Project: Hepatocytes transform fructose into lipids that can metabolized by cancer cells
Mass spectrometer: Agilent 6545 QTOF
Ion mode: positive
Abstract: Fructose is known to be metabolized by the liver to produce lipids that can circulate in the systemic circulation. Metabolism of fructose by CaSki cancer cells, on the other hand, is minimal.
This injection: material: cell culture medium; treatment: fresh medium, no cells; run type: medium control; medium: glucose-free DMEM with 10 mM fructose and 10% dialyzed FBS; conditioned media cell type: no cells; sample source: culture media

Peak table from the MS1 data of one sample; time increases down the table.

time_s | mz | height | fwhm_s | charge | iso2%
1393 | 672.4 | 2.6e2 | 4 | - | -
1393 | 770.7 | 4.0e2 | 5 | - | -
1393 | 369.4 | 3.7e2 | 5 | - | -
1394 | 700.6 | 4.3e2 | 5 | - | -
1395 | 748.5 | 4.1e2 | 6 | - | -
1396 | 744.5 | 2.4e2 | 6 | - | -
1401 | 820.7 | 3.8e2 | 5 | - | -
1401 | 371.2 | 3.0e2 | 4 | - | -
1401 | 225.2 | 4.2e2 | 14 | - | -
1402 | 482.4 | 2.4e2 | 3 | - | -
1403 | 1244.4 | 4.1e2 | 3 | 1 | -
1403 | 1243.4 | 3.2e2 | 3 | - | -
1404 | 211.2 | 2.8e2 | 7 | - | -
1404 | 440.4 | 3.7e2 | 15 | - | -
1406 | 792.6 | 3.5e2 | 9 | - | -
1407 | 936.6 | 3.1e2 | 10 | - | -
1407 | 225.2 | 3.6e2 | 7 | - | -
1411 | 808.7 | 3.5e2 | 4 | - | -
1412 | 936.6 | 2.8e2 | 2 | - | -
1413 | 528.6 | 4.2e2 | 2 | - | -
1415 | 1318.4 | 3.3e2 | 3 | 1 | -
1415 | 722.5 | 2.2e2 | 4 | - | -
1419 | 936.6 | 2.9e2 | 5 | - | -
1420 | 796.7 | 3.7e2 | 5 | - | -
1420 | 849.6 | 3.5e2 | 4 | - | -
1420 | 1157.0 | 5.4e2 | 4 | 1 | -
1420 | 716.6 | 4.8e2 | 10 | - | -
1421 | 836.6 | 2.7e2 | 3 | - | -
1421 | 853.7 | 3.8e2 | 4 | - | -
1421 | 211.2 | 2.8e2 | 6 | - | -
1422 | 892.8 | 4.4e2 | 5 | 1 | -
1422 | 792.6 | 3.2e2 | 12 | - | -
1422 | 918.9 | 4.7e2 | 5 | - | -
1422 | 827.7 | 4.2e2 | 5 | - | -
1422 | 478.4 | 2.9e2 | 6 | - | -
1424 | 1532.3 | 3.0e2 | 3 | - | -
1424 | 672.4 | 2.8e2 | 6 | - | -
1425 | 440.4 | 4.3e2 | 16 | - | -
1425 | 748.5 | 4.0e2 | 49 | - | -
1425 | 1393.4 | 3.2e2 | 2 | - | -
1426 | 900.8 | 3.9e2 | 3 | - | -
1428 | 810.7 | 3.2e2 | 3 | - | -
1429 | 936.6 | 2.4e2 | 4 | - | -
1432 | 836.7 | 3.3e2 | 7 | - | -
1433 | 440.4 | 3.3e2 | 10 | - | -
1434 | 700.4 | 3.0e2 | 2 | - | -
1435 | 502.4 | 3.0e2 | 5 | - | -
1435 | 1467.4 | 2.7e2 | 3 | - | -
1436 | 936.6 | 3.7e2 | 6 | - | -
1436 | 257.1 | 3.5e2 | 7 | - | -
1438 | 672.4 | 3.7e2 | 14 | - | -
1439 | 824.8 | 5.3e2 | 5 | - | -
1439 | 894.8 | 3.6e2 | 4 | - | -
1439 | 482.4 | 3.2e2 | 8 | - | -
1439 | 688.6 | 4.8e2 | 4 | - | -
1439 | 855.7 | 4.4e2 | 4 | - | -
1439 | 908.6 | 2.4e2 | 6 | - | -
1440 | 836.6 | 2.8e2 | 4 | - | -
1440 | 881.8 | 3.8e2 | 3 | - | -
1440 | 678.5 | 2.8e2 | 4 | - | -
1441 | 478.4 | 4.2e2 | 31 | - | -
1442 | 902.8 | 5.2e2 | 5 | 1 | -
1443 | 1525.4 | 5.3e2 | 5 | - | -
1443 | 792.6 | 3.1e2 | 12 | - | -
1444 | 1498.4 | 4.9e2 | 4 | - | -
1447 | 864.5 | 3.0e2 | 9 | - | -
1447 | 239.2 | 2.8e2 | 5 | - | -
1449 | 792.6 | 3.4e2 | 9 | - | -
1450 | 1573.4 | 5.1e2 | 4 | 1 | -
1451 | 1599.4 | 3.4e2 | 4 | - | -
1452 | 502.4 | 3.7e2 | 7 | - | -
1452 | 1572.4 | 2.9e2 | 3 | - | -
1452 | 664.6 | 3.3e2 | 2 | - | -
1453 | 672.4 | 3.6e2 | 8 | - | -
1454 | 516.4 | 3.1e2 | 5 | - | -
1454 | 526.4 | 2.9e2 | 4 | - | -
1455 | 257.2 | 2.8e2 | 12 | - | -
1457 | 878.8 | 4.9e2 | 3 | - | -
1457 | 852.8 | 4.8e2 | 4 | - | -
1457 | 1648.4 | 3.5e2 | 3 | 1 | -
1457 | 1676.5 | 2.5e2 | 2 | - | -
1457 | 716.6 | 3.0e2 | 4 | - | -
1458 | 904.8 | 3.4e2 | 3 | - | -
1462 | 864.5 | 2.5e2 | 4 | - | -
1464 | 516.4 | 3.6e2 | 5 | - | -
1466 | 239.2 | 3.5e2 | 8 | - | -
1466 | 700.4 | 2.7e2 | 3 | - | -
1468 | 526.4 | 2.7e2 | 4 | - | -
1469 | 936.6 | 3.1e2 | 27 | - | -
1470 | 478.4 | 5.0e2 | 50 | - | -
1470 | 1269.1 | 4.1e2 | 2 | - | -
1470 | 1294.1 | 4.0e2 | 4 | 1 | -
1470 | 438.4 | 3.4e2 | 2 | - | -
1470 | 836.6 | 4.1e2 | 13 | - | -
1470 | 161.1 | 3.5e2 | 3 | - | -
1470 | 849.5 | 2.7e2 | 2 | - | -
1470 | 590.4 | 2.4e2 | 5 | - | -
1471 | 697.6 | 3.5e2 | 2 | - | -
1471 | 908.6 | 3.2e2 | 5 | - | -
1471 | 1320.2 | 3.2e2 | 3 | 1 | -
1471 | 744.5 | 3.2e2 | 7 | - | -
1471 | 761.5 | 3.0e2 | 3 | - | -
1472 | 952.6 | 3.4e2 | 3 | - | -
1472 | 213.2 | 3.1e2 | 2 | - | -
1472 | 239.2 | 4.2e2 | 11 | - | -
1472 | 805.5 | 2.8e2 | 4 | - | -
1473 | 482.4 | 3.8e2 | 13 | - | -
1474 | 792.6 | 3.4e2 | 18 | - | -
1474 | 227.2 | 3.0e2 | 3 | - | -
1476 | 529.4 | 3.7e2 | 2 | - | -
1478 | 864.5 | 3.0e2 | 8 | - | -
1478 | 672.4 | 3.4e2 | 30 | - | -
1479 | 654.6 | 3.7e2 | 3 | - | -
1480 | 440.4 | 5.0e2 | 82 | - | -
1480 | 678.5 | 2.6e2 | 4 | - | -
1481 | 502.4 | 4.7e2 | 36 | - | -
1482 | 744.5 | 3.4e2 | 6 | - | -
1482 | 849.5 | 2.5e2 | 5 | - | -
1484 | 239.2 | 4.5e2 | 12 | - | -
1484 | 257.2 | 3.4e2 | 8 | - | -
1487 | 674.6 | 3.3e2 | 3 | - | -
1487 | 864.5 | 2.8e2 | 9 | - | -
1488 | 438.4 | 3.9e2 | 8 | - | -
1489 | 694.6 | 2.9e2 | 2 | - | -
1489 | 695.6 | 3.4e2 | 3 | - | -
1490 | 257.3 | 4.2e2 | 10 | - | -
1490 | 175.1 | 3.9e2 | 4 | - | -
1490 | 820.5 | 2.6e2 | 4 | - | -
1491 | 1272.2 | 4.1e2 | 3 | 1 | -
1491 | 526.4 | 3.1e2 | 7 | - | -
1491 | 700.4 | 3.1e2 | 4 | - | -
1491 | 980.6 | 2.9e2 | 5 | - | -
1491 | 805.5 | 2.8e2 | 4 | - | -
1492 | 1024.6 | 2.5e2 | 3 | - | -
1495 | 678.5 | 4.0e2 | 8 | - | -
1497 | 908.6 | 2.6e2 | 6 | - | -
1499 | 473.4 | 3.3e2 | 5 | - | -
1499 | 792.6 | 4.1e2 | 23 | - | -
1502 | 908.6 | 2.7e2 | 11 | - | -
1502 | 722.5 | 3.1e2 | 10 | - | -
1503 | 862.9 | 5.2e2 | 5 | 1 | -
1503 | 482.4 | 3.8e2 | 21 | - | -
1503 | 213.2 | 5.0e2 | 70 | - | -
1504 | 788.5 | 3.2e2 | 4 | - | -
1506 | 980.6 | 3.1e2 | 3 | - | -
1508 | 678.5 | 2.9e2 | 8 | - | -
1509 | 526.4 | 2.7e2 | 4 | - | -
1509 | 792.6 | 3.6e2 | 11 | - | -
1509 | 656.4 | 2.9e2 | 3 | - | -
1510 | 700.4 | 4.6e2 | 7 | - | -
1510 | 672.4 | 3.5e2 | 28 | - | -
1512 | 836.6 | 3.5e2 | 14 | - | -
1515 | 1122.9 | 3.9e2 | 4 | 1 | -
1519 | 482.4 | 3.3e2 | 11 | - | -
1520 | 722.5 | 3.0e2 | 4 | - | -
1523 | 478.4 | 3.8e2 | 28 | - | -
1523 | 805.5 | 4.1e2 | 4 | - | -
1523 | 849.5 | 2.6e2 | 5 | - | -
1524 | 678.5 | 3.4e2 | 19 | - | -
1525 | 700.4 | 2.6e2 | 5 | - | -
1525 | 239.2 | 5.3e2 | 59 | - | -
1530 | 482.4 | 3.3e2 | 21 | - | -
1531 | 488.4 | 4.0e2 | 17 | - | -
1531 | 936.6 | 4.1e2 | 56 | - | -
1532 | 864.5 | 3.5e2 | 14 | - | -
1533 | 792.6 | 4.0e2 | 24 | - | -
1533 | 744.5 | 3.7e2 | 4 | - | -
1533 | 766.5 | 3.7e2 | 6 | - | -
1533 | 440.4 | 4.1e2 | 37 | - | -
1534 | 722.5 | 2.4e2 | 4 | - | -
1537 | 488.4 | 4.6e2 | 4 | - | -
1537 | 700.4 | 3.5e2 | 23 | - | -
1540 | 761.5 | 2.5e2 | 5 | - | -
1541 | 936.6 | 3.2e2 | 5 | - | -
1542 | 836.6 | 3.2e2 | 10 | - | -
1545 | 656.4 | 2.6e2 | 3 | - | -
1545 | 820.5 | 2.3e2 | 2 | - | -
1547 | 478.4 | 3.8e2 | 9 | - | -
1547 | 482.4 | 3.6e2 | 6 | - | -
1547 | 744.5 | 3.2e2 | 6 | - | -
1547 | 678.5 | 3.1e2 | 4 | - | -
1550 | 473.4 | 4.6e2 | 46 | - | -
1551 | 672.4 | 3.3e2 | 15 | - | -
1551 | 526.4 | 3.1e2 | 18 | - | -
1551 | 864.5 | 2.4e2 | 6 | - | -
1555 | 836.6 | 3.0e2 | 3 | - | -
1559 | 526.4 | 3.6e2 | 3 | - | -
1559 | 722.5 | 3.2e2 | 8 | - | -
1559 | 478.4 | 3.4e2 | 27 | - | -
1560 | 864.5 | 3.7e2 | 5 | - | -
1561 | 744.5 | 3.5e2 | 4 | - | -
1562 | 473.4 | 4.4e2 | 21 | - | -
1562 | 936.6 | 4.1e2 | 36 | - | -
1564 | 482.4 | 2.9e2 | 7 | - | -
1564 | 766.5 | 2.9e2 | 5 | - | -
1564 | 788.5 | 2.8e2 | 4 | - | -
1566 | 488.4 | 3.8e2 | 9 | - | -
1566 | 526.4 | 3.2e2 | 4 | - | -
1569 | 700.4 | 3.6e2 | 9 | - | -
1569 | 678.5 | 2.8e2 | 9 | - | -
1571 | 792.6 | 3.9e2 | 27 | - | -
1573 | 440.4 | 3.6e2 | 5 | - | -
1573 | 893.5 | 2.4e2 | 4 | - | -
1575 | 672.4 | 4.3e2 | 27 | - | -
1579 | 213.2 | 5.1e2 | 47 | - | -
1582 | 440.4 | 4.7e2 | 11 | - | -
1583 | 836.6 | 3.0e2 | 10 | - | -
1583 | 744.5 | 3.5e2 | 14 | - | -
1584 | 936.6 | 3.6e2 | 14 | - | -
1584 | 488.4 | 4.1e2 | 23 | - | -
1584 | 864.5 | 2.5e2 | 3 | - | -
1586 | 700.4 | 2.6e2 | 4 | - | -
1587 | 836.6 | 3.1e2 | 5 | - | -
1588 | 482.4 | 3.8e2 | 6 | - | -
1589 | 478.4 | 3.8e2 | 9 | - | -
1594 | 788.5 | 3.0e2 | 5 | - | -
1595 | 526.4 | 3.4e2 | 8 | - | -
1597 | 722.5 | 2.5e2 | 4 | - | -
1597 | 805.5 | 2.5e2 | 3 | - | -
1598 | 980.6 | 3.0e2 | 5 | - | -
1599 | 880.6 | 2.5e2 | 5 | - | -
1601 | 672.4 | 3.7e2 | 7 | - | -
1603 | 257.1 | 2.4e2 | 4 | - | -
1605 | 488.4 | 5.2e2 | 18 | - | -
1606 | 792.6 | 4.4e2 | 32 | - | -
1607 | 765.6 | 4.0e2 | 70 | - | -
1607 | 722.5 | 2.5e2 | 2 | - | -
1608 | 980.6 | 2.9e2 | 2 | - | -
1612 | 700.4 | 3.1e2 | 5 | - | -
1612 | 952.6 | 3.2e2 | 6 | - | -
1613 | 678.5 | 3.3e2 | 2 | - | -
1613 | 744.5 | 3.1e2 | 3 | - | -
1613 | 284.3 | 3.7e2 | 6 | - | -
1614 | 672.4 | 3.4e2 | 3 | - | -
1616 | 722.5 | 2.7e2 | 3 | - | -
1617 | 908.6 | 2.6e2 | 7 | - | -
